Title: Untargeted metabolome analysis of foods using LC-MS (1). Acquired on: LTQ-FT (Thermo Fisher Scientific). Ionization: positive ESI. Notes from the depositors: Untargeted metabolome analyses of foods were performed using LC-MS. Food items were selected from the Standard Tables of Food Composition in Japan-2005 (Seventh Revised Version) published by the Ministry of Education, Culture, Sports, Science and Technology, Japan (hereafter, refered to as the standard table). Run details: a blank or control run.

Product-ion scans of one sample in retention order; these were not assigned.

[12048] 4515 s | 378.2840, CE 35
369.3955 = 12
361.2035 = 13
360.4222 = 100
347.2938 = 10
343.3741 = 7
337.1819 = 6
289.0087 = 15
279.1110 = 7
249.2066 = 8
220.0797 = 8
219.1753 = 7
188.9459 = 6
183.1769 = 7
145.1401 = 20

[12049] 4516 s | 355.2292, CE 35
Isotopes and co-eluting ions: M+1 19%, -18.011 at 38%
337.3323 = 100
313.9589 = 23
225.0909 = 5

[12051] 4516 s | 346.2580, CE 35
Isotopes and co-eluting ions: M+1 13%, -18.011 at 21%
328.2923 = 100
310.9981 = 46
293.3367 = 37
275.3168 = 72
257.2603 = 9
253.1814 = 27
251.0205 = 9
241.2483 = 22
239.0287 = 16
221.2372 = 20
199.1037 = 10
182.9611 = 11
175.1447 = 11
151.1257 = 12

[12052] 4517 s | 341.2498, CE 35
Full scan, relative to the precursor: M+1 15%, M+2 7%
323.3664 = 100
305.1888 = 6

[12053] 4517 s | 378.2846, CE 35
361.3837 = 44
360.4447 = 100
347.2560 = 12
343.1083 = 35
332.2355 = 8
292.1649 = 7
262.0604 = 8
259.2122 = 15
223.2091 = 8
219.2183 = 25
216.7471 = 17
179.2104 = 15
169.1720 = 10
133.1236 = 14

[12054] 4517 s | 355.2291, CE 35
337.2888 = 100
313.9576 = 21
313.3048 = 5

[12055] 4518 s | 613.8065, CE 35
595.2032 = 100
578.2210 = 16
577.1280 = 28
553.1682 = 75
514.6095 = 14
329.9749 = 31
279.2865 = 20
249.2417 = 25

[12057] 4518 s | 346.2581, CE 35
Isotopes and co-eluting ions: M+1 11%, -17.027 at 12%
329.1694 = 19
328.3469 = 50
315.3911 = 36
310.8705 = 49
310.0762 = 41
293.2271 = 78
275.3134 = 54
253.1825 = 23
251.3179 = 18
241.1978 = 100
239.0715 = 22
211.1700 = 19
132.8349 = 26
113.0583 = 25

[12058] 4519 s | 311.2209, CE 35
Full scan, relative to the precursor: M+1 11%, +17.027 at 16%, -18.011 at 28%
293.2263 = 100
275.2081 = 18
183.0924 = 5

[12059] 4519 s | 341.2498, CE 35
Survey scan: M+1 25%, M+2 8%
323.3169 = 100
305.0890 = 5
247.2751 = 5

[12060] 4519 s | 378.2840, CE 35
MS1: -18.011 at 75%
361.1448 = 100
360.2749 = 69
342.8328 = 14
321.1116 = 13
291.1725 = 19
288.7173 = 27
278.2580 = 11
205.1997 = 9
184.9004 = 12
178.9632 = 10
153.1407 = 10
144.9702 = 12
124.8746 = 15
121.0523 = 14

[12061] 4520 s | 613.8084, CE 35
604.5901 = 33
603.9279 = 62
596.2391 = 45
590.3655 = 100
578.2930 = 48
570.8057 = 45
536.0599 = 52
505.6038 = 13
479.1954 = 10
386.4376 = 9
335.0329 = 38
302.1465 = 51
210.8577 = 28

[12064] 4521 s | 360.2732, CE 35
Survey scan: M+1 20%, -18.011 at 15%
343.0933 = 24
342.2737 = 100
311.2763 = 23
293.3541 = 43
275.2489 = 32
241.0446 = 15
239.1014 = 19
236.9019 = 11
224.8995 = 17
223.2805 = 11
207.0871 = 14
204.9538 = 21
183.0417 = 10
149.1542 = 10

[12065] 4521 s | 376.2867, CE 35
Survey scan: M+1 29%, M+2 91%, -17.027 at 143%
358.9358 = 50
358.0478 = 68
341.4053 = 100
330.7549 = 8
326.9297 = 46
313.1356 = 23
307.9624 = 10
293.2215 = 15
265.2764 = 11
256.9816 = 6
255.1425 = 9
223.0795 = 9
155.1423 = 13
122.8535 = 10

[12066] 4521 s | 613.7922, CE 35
597.3011 = 45
596.3036 = 100
595.4454 = 76
577.4976 = 84
567.3071 = 60
553.4467 = 32
550.9522 = 28
536.2924 = 58
533.1559 = 96
375.0800 = 43
357.2460 = 43
338.9019 = 56
223.1445 = 44
198.9877 = 29

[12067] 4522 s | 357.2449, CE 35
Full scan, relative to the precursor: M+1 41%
339.2488 = 100
321.2121 = 8
315.8693 = 8
263.1619 = 7

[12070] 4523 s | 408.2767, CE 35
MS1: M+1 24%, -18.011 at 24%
391.3701 = 94
357.2305 = 16
354.3295 = 100
343.2382 = 96
323.3480 = 37
187.0998 = 81

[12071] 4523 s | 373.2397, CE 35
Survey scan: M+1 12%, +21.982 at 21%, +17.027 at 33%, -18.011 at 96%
355.2152 = 100
341.8401 = 5
337.4195 = 4
327.2922 = 10
281.2000 = 16
279.2296 = 16
131.0132 = 4

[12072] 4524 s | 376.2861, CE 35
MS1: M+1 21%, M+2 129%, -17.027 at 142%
369.9308 = 38
367.3584 = 9
359.0326 = 70
358.0041 = 63
352.7574 = 5
341.2253 = 100
334.7057 = 12
326.9603 = 33
308.8903 = 6
258.1353 = 8
207.2286 = 6
155.0996 = 18
144.9406 = 9
109.0752 = 10

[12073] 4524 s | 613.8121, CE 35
596.3674 = 69
594.2654 = 42
571.2831 = 18
567.3427 = 24
559.6149 = 23
544.5208 = 18
519.4973 = 33
473.6633 = 61
466.3320 = 100
429.4914 = 39
411.3428 = 19
397.2976 = 33
385.1105 = 17
346.1893 = 28

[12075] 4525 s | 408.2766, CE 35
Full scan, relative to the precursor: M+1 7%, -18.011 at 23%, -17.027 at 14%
391.2306 = 9
390.4354 = 100
380.1154 = 11
373.0201 = 7
372.3268 = 15
355.1819 = 21
336.0511 = 5
327.1873 = 5
323.3906 = 11
222.9195 = 6
189.2200 = 4
170.9750 = 4

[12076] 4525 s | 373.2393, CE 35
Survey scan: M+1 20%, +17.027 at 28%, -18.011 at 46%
356.1474 = 10
355.1421 = 100
342.1003 = 7
337.1179 = 23
319.2776 = 6
313.9437 = 6
297.2838 = 7
279.1297 = 25
251.2464 = 10
215.1736 = 6
200.9922 = 5
200.1484 = 9
199.1918 = 10
139.0733 = 6

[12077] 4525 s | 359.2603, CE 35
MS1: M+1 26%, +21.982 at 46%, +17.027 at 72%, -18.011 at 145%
341.2657 = 100
313.2021 = 6
265.2469 = 6
251.2773 = 32
247.2551 = 7
174.9210 = 5

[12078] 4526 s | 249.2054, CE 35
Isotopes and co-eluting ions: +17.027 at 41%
230.9047 = 14
203.0983 = 6
174.8588 = 5
172.8939 = 100
117.0052 = 13
100.9259 = 5

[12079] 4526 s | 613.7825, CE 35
604.2128 = 41
596.0461 = 38
595.2066 = 100
578.2334 = 88
562.2758 = 76
510.6649 = 46
487.2134 = 46
458.3049 = 33
427.4076 = 60
399.2515 = 38
382.2408 = 34
339.2242 = 32
284.0463 = 63
283.1464 = 51

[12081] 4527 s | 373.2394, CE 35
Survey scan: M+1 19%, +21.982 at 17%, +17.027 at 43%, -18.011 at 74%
356.0128 = 5
355.2075 = 100
337.2928 = 14
329.1149 = 9
327.2650 = 7
299.0734 = 7
281.3312 = 19
279.2646 = 33
269.2499 = 6
265.2485 = 14
257.1058 = 11
173.0273 = 10
166.9523 = 5
131.0614 = 6

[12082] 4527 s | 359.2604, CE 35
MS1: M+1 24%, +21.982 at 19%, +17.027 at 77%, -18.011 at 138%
341.2098 = 100
251.2689 = 17

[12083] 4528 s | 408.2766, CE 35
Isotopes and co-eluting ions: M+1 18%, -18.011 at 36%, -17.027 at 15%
390.4305 = 100
373.2917 = 25
355.3354 = 7
354.7309 = 8
322.9981 = 28
318.1665 = 41
314.8951 = 12
311.0795 = 14
300.8811 = 5
265.1174 = 5
253.0069 = 5
241.0222 = 11
178.8951 = 19

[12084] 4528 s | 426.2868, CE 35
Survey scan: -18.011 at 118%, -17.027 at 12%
409.2794 = 12
408.4442 = 100
407.8199 = 26
398.2789 = 7
395.3237 = 10
390.2324 = 9
384.7711 = 7
337.8101 = 7
307.2181 = 11
294.2215 = 7
273.0811 = 10
245.0159 = 14
239.2110 = 7
150.9315 = 7

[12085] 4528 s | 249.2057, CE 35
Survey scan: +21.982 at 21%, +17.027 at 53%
231.0551 = 15
175.0029 = 12
172.9551 = 100
116.9128 = 8

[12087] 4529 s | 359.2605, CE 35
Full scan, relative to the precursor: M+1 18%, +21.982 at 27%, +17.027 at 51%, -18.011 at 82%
341.3165 = 100
265.2044 = 10
251.2246 = 15

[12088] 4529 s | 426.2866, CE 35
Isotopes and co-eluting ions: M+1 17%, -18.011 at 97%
409.3561 = 30
408.4727 = 100
407.8198 = 26
385.1909 = 15
380.1718 = 16
379.0557 = 21
373.2888 = 58
353.2872 = 10
322.2039 = 18
304.1758 = 10
299.1044 = 10
253.2633 = 20
173.1660 = 8
120.9282 = 8

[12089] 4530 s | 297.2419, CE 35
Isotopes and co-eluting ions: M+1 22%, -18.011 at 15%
279.2336 = 100
261.1054 = 8
243.2645 = 6
239.2108 = 17
197.1567 = 6

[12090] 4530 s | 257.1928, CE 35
239.1031 = 100
221.2073 = 4

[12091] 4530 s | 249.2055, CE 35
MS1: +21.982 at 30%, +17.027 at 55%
231.1605 = 15
172.9711 = 100
116.8885 = 15
100.8906 = 6

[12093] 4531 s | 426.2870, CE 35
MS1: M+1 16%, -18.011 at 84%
418.0769 = 10
412.8208 = 4
410.0797 = 7
408.2803 = 100
407.1967 = 5
397.1870 = 4
395.4496 = 5
391.0148 = 9
385.1570 = 12
357.4027 = 5
331.1359 = 4
324.1353 = 9

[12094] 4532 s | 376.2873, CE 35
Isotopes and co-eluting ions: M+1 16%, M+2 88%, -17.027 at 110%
366.6794 = 15
359.0363 = 74
358.1285 = 26
342.2743 = 11
341.3834 = 100
340.6950 = 18
334.0825 = 10
332.6926 = 21
326.9957 = 21
313.3601 = 23
295.1487 = 16
266.2492 = 14
256.9677 = 14
163.1115 = 21

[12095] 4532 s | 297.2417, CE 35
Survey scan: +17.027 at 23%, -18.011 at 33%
279.1207 = 100
261.1543 = 5
251.1177 = 4
239.1644 = 14
197.0755 = 5

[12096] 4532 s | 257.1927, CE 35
239.0516 = 100
179.0294 = 10
156.8717 = 7
142.8257 = 14

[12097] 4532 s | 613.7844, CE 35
601.4627 = 66
596.3652 = 91
595.7123 = 100
593.3779 = 38
592.7718 = 49
583.4261 = 34
577.1926 = 26
550.4490 = 21
472.4067 = 16
455.2366 = 23
411.3448 = 10
381.1144 = 25
321.2222 = 36
293.3187 = 19

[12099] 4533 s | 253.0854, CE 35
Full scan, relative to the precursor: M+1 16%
239.1194 = 4
238.1674 = 20
235.2137 = 71
225.2319 = 14
217.2180 = 5
196.8353 = 4
179.1278 = 5
167.1956 = 5
165.1705 = 4
156.9142 = 4
152.0789 = 7
150.9995 = 100
128.9668 = 5
123.1064 = 5

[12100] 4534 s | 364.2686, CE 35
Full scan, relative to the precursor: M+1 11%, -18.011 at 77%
347.0529 = 28
346.1691 = 100
333.0143 = 14
328.6968 = 36
295.1396 = 27
223.0794 = 11
209.2603 = 11
175.0088 = 13
169.1600 = 11
152.9882 = 16
141.0036 = 13
137.1221 = 18
117.0578 = 17
113.0482 = 11

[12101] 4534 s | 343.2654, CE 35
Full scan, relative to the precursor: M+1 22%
325.2675 = 100

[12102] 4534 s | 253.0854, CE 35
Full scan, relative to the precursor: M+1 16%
236.2007 = 28
235.1869 = 54
225.9924 = 7
218.2399 = 30
217.1778 = 16
212.0489 = 6
210.1113 = 9
197.1594 = 7
183.1397 = 8
152.9744 = 8
151.9886 = 45
151.0610 = 100
128.8976 = 9
98.9478 = 6

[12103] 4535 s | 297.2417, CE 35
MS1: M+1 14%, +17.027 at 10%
279.2495 = 100
261.2271 = 7
239.2115 = 8
237.1743 = 9
211.1323 = 8
197.0338 = 4
169.0031 = 7
139.1063 = 5

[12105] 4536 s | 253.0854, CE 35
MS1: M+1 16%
237.9850 = 33
235.2044 = 35
225.1212 = 20
217.2543 = 21
211.0844 = 9
178.9519 = 10
152.0044 = 4
150.9992 = 100
140.9717 = 6
128.9802 = 11

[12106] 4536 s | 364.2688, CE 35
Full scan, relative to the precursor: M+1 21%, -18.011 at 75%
347.0940 = 10
346.1797 = 100
329.0001 = 16
328.2360 = 14
277.2271 = 30
259.2982 = 14
241.1217 = 12
223.1804 = 16
219.2070 = 15
204.9960 = 9
189.0258 = 10
161.1492 = 21
159.1819 = 10
134.9863 = 14

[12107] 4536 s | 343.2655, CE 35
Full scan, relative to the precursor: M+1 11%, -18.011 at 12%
325.2671 = 100

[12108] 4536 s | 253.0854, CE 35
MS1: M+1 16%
245.7869 = 6
238.9445 = 13
238.1453 = 17
236.2256 = 33
235.2167 = 33
225.1814 = 23
218.0487 = 9
182.9914 = 7
182.1556 = 6
152.1465 = 38
151.0004 = 100
129.0546 = 13
120.9636 = 5
107.0691 = 6

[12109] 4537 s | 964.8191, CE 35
917.1136 = 85
909.2817 = 55
893.1985 = 100
647.7562 = 71

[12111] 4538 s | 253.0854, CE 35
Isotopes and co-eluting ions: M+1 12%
239.1688 = 5
238.0208 = 11
235.2060 = 64
231.9841 = 7
225.2609 = 14
217.2252 = 11
211.0699 = 4
197.0312 = 11
185.2208 = 10
151.0568 = 100
129.0780 = 8

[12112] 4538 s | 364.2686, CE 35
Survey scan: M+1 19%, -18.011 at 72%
347.1400 = 11
346.1693 = 100
315.0358 = 5
276.9734 = 5
223.1997 = 6
216.2666 = 5
181.0879 = 6
161.0164 = 5
153.0032 = 5
151.1134 = 8
140.9845 = 12
136.9560 = 6
133.0537 = 9
129.0507 = 7

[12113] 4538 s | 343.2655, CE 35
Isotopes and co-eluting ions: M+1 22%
325.2997 = 100

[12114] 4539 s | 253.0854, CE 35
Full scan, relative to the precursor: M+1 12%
238.1000 = 13
236.1432 = 47
235.1375 = 19
226.0297 = 16
218.2154 = 11
207.1850 = 7
197.9491 = 8
167.1308 = 9
153.0035 = 8
152.0737 = 20
151.0027 = 100
130.0381 = 8
128.9838 = 10
120.9060 = 6

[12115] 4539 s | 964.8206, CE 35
947.5264 = 18
945.9239 = 14
944.3560 = 100
907.0840 = 19
844.1227 = 11
755.0056 = 8
499.4597 = 24

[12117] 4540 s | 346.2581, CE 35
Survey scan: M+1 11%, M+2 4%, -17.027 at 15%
328.9721 = 26
328.1993 = 100
311.1378 = 15
310.3656 = 48
293.2534 = 61
275.2560 = 69
241.2226 = 44
239.1851 = 13
235.0701 = 38
211.2379 = 12
199.0777 = 12
197.1020 = 11
193.1068 = 12
150.9998 = 10

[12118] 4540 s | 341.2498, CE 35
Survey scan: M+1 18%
323.3382 = 100
305.1852 = 5

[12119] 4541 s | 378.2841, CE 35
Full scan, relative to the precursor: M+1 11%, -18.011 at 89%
361.1735 = 75
360.2811 = 100
293.2996 = 18
288.9534 = 8
233.1833 = 18
219.1522 = 15
216.7691 = 15
205.0216 = 7
171.0157 = 20
165.0821 = 8
155.0083 = 9
144.8970 = 14
144.1170 = 7
123.1305 = 15

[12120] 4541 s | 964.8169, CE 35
945.9354 = 100
927.1411 = 46
831.4266 = 48
696.1192 = 31
367.2631 = 27

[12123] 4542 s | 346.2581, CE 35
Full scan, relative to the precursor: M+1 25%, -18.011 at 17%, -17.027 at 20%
329.0246 = 35
328.2223 = 100
314.9594 = 11
310.3532 = 26
293.2690 = 32
279.2200 = 9
275.2954 = 78
257.2447 = 12
251.2379 = 17
241.0793 = 27
235.2059 = 34
223.1463 = 16
154.9465 = 14
122.0902 = 9

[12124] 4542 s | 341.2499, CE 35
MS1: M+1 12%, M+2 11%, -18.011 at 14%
323.3492 = 100
305.1963 = 4
296.3162 = 7
247.2707 = 6

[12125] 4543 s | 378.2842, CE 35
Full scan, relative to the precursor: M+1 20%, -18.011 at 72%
370.0291 = 9
369.2940 = 12
361.1664 = 21
360.2391 = 100
343.2422 = 13
329.1909 = 6
259.1602 = 6
253.0111 = 8
239.2267 = 6
200.9593 = 7
177.1156 = 12
151.0599 = 9
141.1564 = 7
127.1380 = 9

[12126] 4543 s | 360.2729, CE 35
343.0689 = 45
342.0890 = 100
324.8864 = 19
293.2498 = 27
275.1439 = 36
252.9774 = 19
251.3034 = 11
235.2242 = 14
223.2327 = 17
216.9611 = 17
207.1727 = 13
193.1847 = 13
189.1010 = 13
133.0335 = 12

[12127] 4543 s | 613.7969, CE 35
597.1642 = 41
596.3557 = 34
567.1024 = 100
552.8486 = 20
513.3170 = 14
467.3505 = 23
417.8112 = 29
395.4584 = 82
392.9525 = 27
368.1598 = 23
270.1992 = 96
195.1085 = 23

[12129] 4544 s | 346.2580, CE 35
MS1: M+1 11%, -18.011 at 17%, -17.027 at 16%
329.1812 = 30
328.2388 = 100
305.2232 = 11
293.2434 = 57
275.2991 = 41
257.2621 = 14
253.0615 = 44
251.1258 = 16
241.2924 = 32
235.0172 = 11
227.2068 = 24
223.1359 = 15
183.0023 = 10
154.9673 = 10

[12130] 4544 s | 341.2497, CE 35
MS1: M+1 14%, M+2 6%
323.2737 = 100
296.3307 = 7

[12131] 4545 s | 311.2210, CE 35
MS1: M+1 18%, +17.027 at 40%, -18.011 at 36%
293.2014 = 100
275.2267 = 10
211.2623 = 5

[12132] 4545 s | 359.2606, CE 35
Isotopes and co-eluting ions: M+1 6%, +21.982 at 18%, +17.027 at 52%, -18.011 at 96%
343.1169 = 26
342.2938 = 100
325.0978 = 14
310.9347 = 17
275.2679 = 29
274.3196 = 12
252.2625 = 16
251.2963 = 10
249.2386 = 8
241.1944 = 11
235.1930 = 22
223.1693 = 7
217.0691 = 8
210.8934 = 12

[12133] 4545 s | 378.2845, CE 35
361.1079 = 61
360.1463 = 100
358.4110 = 12
342.9743 = 46
342.0445 = 10
327.1030 = 12
298.1559 = 11
289.0223 = 29
277.2069 = 17
237.0478 = 13
189.0724 = 8
161.0251 = 9
154.9139 = 11
112.9802 = 13

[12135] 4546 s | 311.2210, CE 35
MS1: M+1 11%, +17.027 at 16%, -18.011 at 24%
293.1992 = 100
275.1707 = 12
253.1403 = 5

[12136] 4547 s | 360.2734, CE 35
342.2407 = 100
330.8171 = 25
325.1311 = 42
314.2428 = 19
311.1212 = 88
272.0033 = 29
253.1260 = 24
251.0435 = 20
235.0556 = 18
226.8943 = 30
225.0099 = 21
211.0450 = 23
209.0706 = 19
134.9889 = 32

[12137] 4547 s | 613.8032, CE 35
596.3407 = 100
595.4855 = 37
576.9125 = 45
571.1554 = 12
557.5799 = 43
537.4650 = 69
536.6090 = 25
506.4080 = 25
494.8285 = 55
460.1234 = 15
293.0489 = 71

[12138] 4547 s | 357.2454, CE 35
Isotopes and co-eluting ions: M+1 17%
339.2034 = 100
310.6942 = 7
263.1184 = 6

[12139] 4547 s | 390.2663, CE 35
380.8855 = 11
373.0610 = 24
372.1504 = 14
359.1639 = 12
355.0273 = 30
349.2260 = 5
341.3952 = 100
332.2770 = 9
166.9263 = 7

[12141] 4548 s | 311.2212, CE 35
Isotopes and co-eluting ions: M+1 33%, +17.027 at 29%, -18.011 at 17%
293.2296 = 100
275.3031 = 17
253.0605 = 5

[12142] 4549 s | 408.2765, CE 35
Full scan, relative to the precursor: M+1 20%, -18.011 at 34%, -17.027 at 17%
391.1762 = 33
390.2335 = 94
377.0428 = 28
372.8415 = 60
366.2225 = 61
359.1115 = 25
337.1613 = 100
326.7008 = 16
287.1493 = 13
273.3171 = 15
247.0484 = 35
243.2720 = 20
204.1597 = 13
197.0351 = 15

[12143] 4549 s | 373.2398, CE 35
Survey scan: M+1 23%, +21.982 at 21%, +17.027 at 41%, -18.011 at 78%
355.3426 = 100
354.6749 = 18
349.7241 = 17
337.2956 = 19
327.1109 = 8
311.6638 = 7
281.1823 = 15
279.2848 = 30
269.1230 = 6
265.2518 = 9
256.8393 = 6
197.2441 = 7
187.1756 = 12
161.0340 = 6

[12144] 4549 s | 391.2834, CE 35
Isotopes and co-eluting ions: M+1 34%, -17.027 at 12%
375.3404 = 11
361.1390 = 28
357.1290 = 30
343.2736 = 100
339.3673 = 27
325.3365 = 20
307.0460 = 11
304.1619 = 12
288.8825 = 11
279.9890 = 20
279.1480 = 23
168.9867 = 11
149.9941 = 31
149.0274 = 86

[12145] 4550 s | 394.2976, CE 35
377.3892 = 100
376.3861 = 5
375.4618 = 9
362.8908 = 10
358.1505 = 11
348.1915 = 12
345.8994 = 10
341.2949 = 35
323.3597 = 6
303.9574 = 12
260.2220 = 30
256.8591 = 8
253.0824 = 16
204.0105 = 14

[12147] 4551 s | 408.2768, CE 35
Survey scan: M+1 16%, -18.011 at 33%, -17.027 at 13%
391.1761 = 18
390.2541 = 100
373.2738 = 11
372.2449 = 14
367.1056 = 13
359.0998 = 8
355.2304 = 25
348.3909 = 14
313.2205 = 5
297.2738 = 9
283.2320 = 6
241.2842 = 8
203.0540 = 6
155.1828 = 6

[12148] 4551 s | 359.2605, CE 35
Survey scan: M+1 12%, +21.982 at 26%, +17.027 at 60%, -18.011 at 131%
341.2628 = 100
323.1576 = 5
265.2140 = 9
251.3134 = 12

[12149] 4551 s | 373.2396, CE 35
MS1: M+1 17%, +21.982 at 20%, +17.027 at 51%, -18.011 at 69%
364.3535 = 16
358.1875 = 5
355.2598 = 100
345.7271 = 9
342.0286 = 10
337.2322 = 7
326.9600 = 7
314.1283 = 4
281.1558 = 17
279.2835 = 30
261.2722 = 7
230.9359 = 6

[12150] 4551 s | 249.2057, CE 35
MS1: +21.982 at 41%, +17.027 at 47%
230.9521 = 5
172.9921 = 100
135.0192 = 8
116.9131 = 14
114.8461 = 40

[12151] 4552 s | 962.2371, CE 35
946.9091 = 40
917.6291 = 100
858.8797 = 62

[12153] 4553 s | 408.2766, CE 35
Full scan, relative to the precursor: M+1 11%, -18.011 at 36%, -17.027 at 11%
399.8982 = 38
391.4261 = 34
390.3744 = 100
377.3199 = 11
373.2163 = 18
372.1438 = 29
359.3844 = 21
355.0791 = 72
349.3424 = 10
337.1320 = 14
323.3731 = 20
297.3077 = 26
264.9348 = 23
132.9143 = 13

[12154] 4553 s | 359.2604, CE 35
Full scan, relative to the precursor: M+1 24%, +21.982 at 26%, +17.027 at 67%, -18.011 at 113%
341.3358 = 100
315.2160 = 6
313.2577 = 4
265.1891 = 8
251.2923 = 24

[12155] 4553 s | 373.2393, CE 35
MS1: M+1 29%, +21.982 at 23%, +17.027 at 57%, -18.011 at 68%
355.2404 = 100
337.1970 = 7
331.9503 = 6
327.1061 = 9
281.2953 = 30
278.9903 = 13
271.2892 = 4
257.0531 = 4
240.2560 = 5
225.1334 = 7
200.9939 = 4
173.1570 = 5

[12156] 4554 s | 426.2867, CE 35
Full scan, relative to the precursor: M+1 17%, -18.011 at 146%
409.2749 = 39
408.2178 = 100
398.3222 = 18
386.1986 = 100
385.1389 = 94
363.0224 = 69
360.2487 = 16
354.2301 = 49
352.0576 = 75
339.1606 = 37
315.1402 = 43
205.1494 = 31

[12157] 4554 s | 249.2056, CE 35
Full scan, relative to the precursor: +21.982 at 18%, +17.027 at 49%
230.9534 = 20
193.1591 = 7
189.1242 = 5
172.8524 = 100
116.9239 = 14
114.8406 = 34

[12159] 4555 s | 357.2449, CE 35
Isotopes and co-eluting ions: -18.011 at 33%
341.2545 = 100
265.2323 = 11
251.2893 = 18

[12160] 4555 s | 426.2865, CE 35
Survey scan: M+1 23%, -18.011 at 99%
417.2965 = 23
409.1921 = 61
408.0742 = 100
405.3795 = 46
391.1005 = 44
383.1566 = 18
375.3822 = 43
367.0783 = 20
357.2122 = 17
330.1062 = 15
312.2700 = 19
254.0694 = 34
241.0847 = 17
195.2263 = 17
